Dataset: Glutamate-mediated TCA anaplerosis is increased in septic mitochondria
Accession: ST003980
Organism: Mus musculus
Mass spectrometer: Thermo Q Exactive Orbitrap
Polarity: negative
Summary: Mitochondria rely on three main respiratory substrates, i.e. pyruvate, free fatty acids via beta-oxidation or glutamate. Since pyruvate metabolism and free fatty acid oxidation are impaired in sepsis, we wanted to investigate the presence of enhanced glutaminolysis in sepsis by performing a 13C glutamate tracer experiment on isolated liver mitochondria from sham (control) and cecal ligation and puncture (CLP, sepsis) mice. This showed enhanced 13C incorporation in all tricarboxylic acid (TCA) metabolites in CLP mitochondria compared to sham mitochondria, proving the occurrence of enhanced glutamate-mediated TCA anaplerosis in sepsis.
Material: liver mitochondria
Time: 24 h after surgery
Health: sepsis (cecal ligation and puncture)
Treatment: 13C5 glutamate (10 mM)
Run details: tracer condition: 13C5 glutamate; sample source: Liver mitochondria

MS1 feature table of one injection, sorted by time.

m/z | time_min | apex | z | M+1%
184.137 | 0.92 | 1.8e6 | - | -
313.163 | 0.92 | 2.7e5 | 1 | 14
265.099 | 0.93 | 7.8e5 | 1 | 10
105.038 | 0.93 | 4.7e5 | - | -
386.174 | 0.93 | 2.5e5 | - | -
253.141 | 0.93 | 1.9e5 | - | -
625.188 | 0.94 | 1.1e6 | 1 | 23
127.002 | 0.94 | 1.0e6 | - | -
307.152 | 0.94 | 5.7e5 | - | -
142.021 | 0.94 | 4.3e5 | 1 | 18
266.173 | 0.94 | 3.7e5 | - | -
213.086 | 0.94 | 2.6e5 | - | -
285.106 | 0.94 | 2.5e5 | - | -
344.195 | 0.94 | 2.0e5 | - | -
184.137 | 0.95 | 2.6e6 | 1 | 7
323.147 | 0.95 | 3.8e5 | 1 | 14
317.184 | 0.95 | 3.6e5 | 1 | 13
305.024 | 0.95 | 3.1e5 | - | -
244.167 | 0.96 | 3.0e6 | - | -
266.140 | 0.96 | 6.5e5 | 1 | 10
287.173 | 0.96 | 5.7e5 | 1 | 13
345.215 | 0.96 | 4.0e5 | 1 | 16
707.190 | 0.96 | 2.3e5 | 1 | 31
314.134 | 0.96 | 1.9e5 | - | -
216.136 | 0.97 | 3.0e6 | - | -
173.105 | 0.97 | 2.2e6 | 1 | 6
227.102 | 0.97 | 1.5e6 | 1 | 7
131.083 | 0.97 | 1.4e6 | 1 | 5
140.121 | 0.97 | 1.2e6 | 1 | 4
244.142 | 0.97 | 6.4e5 | 1 | 13
255.108 | 0.97 | 5.7e5 | 1 | 9
273.158 | 0.97 | 4.5e5 | - | -
183.131 | 0.97 | 3.7e5 | - | -
120.067 | 0.97 | 3.3e5 | - | -
326.171 | 0.97 | 2.8e5 | - | -
298.139 | 0.97 | 2.8e5 | 1 | 17
287.111 | 0.97 | 2.5e5 | - | -
331.200 | 0.97 | 2.4e5 | - | -
535.648 | 0.97 | 2.1e5 | 2 | 34
230.127 | 0.97 | 2.0e5 | - | -
303.168 | 0.97 | 2.0e5 | - | -
283.030 | 0.98 | 8.3e5 | 1 | 6
391.203 | 0.98 | 2.3e5 | - | -
416.253 | 0.99 | 2.5e5 | - | -
232.131 | 1.00 | 1.3e6 | - | -
202.120 | 1.00 | 8.5e5 | - | -
301.164 | 1.00 | 2.6e5 | - | -
365.033 | 1.00 | 2.4e5 | - | -
217.139 | 1.01 | 2.8e5 | - | -
242.152 | 1.01 | 2.1e5 | - | -
166.073 | 1.02 | 1.5e6 | - | -
156.991 | 1.02 | 1.0e6 | 1 | 4
246.147 | 1.02 | 7.6e5 | 1 | 12
274.153 | 1.02 | 4.1e5 | 1 | 12
259.142 | 1.02 | 3.3e5 | - | -
333.143 | 1.02 | 2.7e5 | 1 | 17
359.231 | 1.02 | 2.2e5 | 1 | 25
329.220 | 1.02 | 1.9e5 | - | -
244.167 | 1.03 | 3.6e6 | 1 | 12
260.137 | 1.03 | 7.1e5 | 1 | 11
579.164 | 1.03 | 2.1e5 | 2 | 58
287.137 | 1.04 | 2.2e5 | 1 | 27
303.132 | 1.04 | 1.9e5 | - | -
134.048 | 1.05 | 1.1e6 | 1 | 6
272.174 | 1.05 | 6.7e5 | 1 | 13
225.100 | 1.05 | 6.5e5 | - | -
216.100 | 1.05 | 3.4e5 | - | -
262.105 | 1.05 | 2.0e5 | - | -
347.158 | 1.05 | 1.9e5 | - | -
276.121 | 1.06 | 3.2e5 | 1 | 12
198.089 | 1.06 | 2.2e5 | - | -
170.058 | 1.08 | 4.4e5 | - | -
267.147 | 1.08 | 3.9e5 | 1 | 17
255.111 | 1.08 | 3.0e5 | 1 | 13
290.137 | 1.08 | 2.2e5 | - | -
258.183 | 1.09 | 2.9e6 | 1 | 13
154.063 | 1.09 | 2.4e6 | 1 | 6
202.988 | 1.09 | 7.9e5 | - | -
276.140 | 1.09 | 7.5e5 | 1 | 11
184.073 | 1.09 | 5.0e5 | 1 | 9
246.110 | 1.09 | 5.0e5 | - | -
308.163 | 1.09 | 4.9e5 | 1 | 16
230.115 | 1.09 | 4.7e5 | 1 | 10
253.131 | 1.09 | 4.4e5 | 1 | 13
241.095 | 1.09 | 4.0e5 | 1 | 8
299.007 | 1.09 | 3.5e5 | - | -
204.046 | 1.09 | 2.7e5 | - | -
182.042 | 1.09 | 2.4e5 | - | -
189.980 | 1.09 | 1.9e5 | - | -
336.169 | 1.11 | 2.5e5 | 1 | 18
286.189 | 1.13 | 1.1e6 | 1 | 14
237.100 | 1.14 | 2.0e5 | - | -
141.017 | 1.20 | 3.3e6 | - | -
179.015 | 1.20 | 1.4e6 | - | -
221.025 | 1.20 | 1.2e6 | 1 | 7
181.010 | 1.20 | 1.2e6 | 1 | 5
189.067 | 1.20 | 8.5e5 | 1 | 10
159.103 | 1.20 | 7.6e5 | - | -
139.000 | 1.20 | 2.4e5 | - | -
274.142 | 1.28 | 1.4e6 | 1 | 12
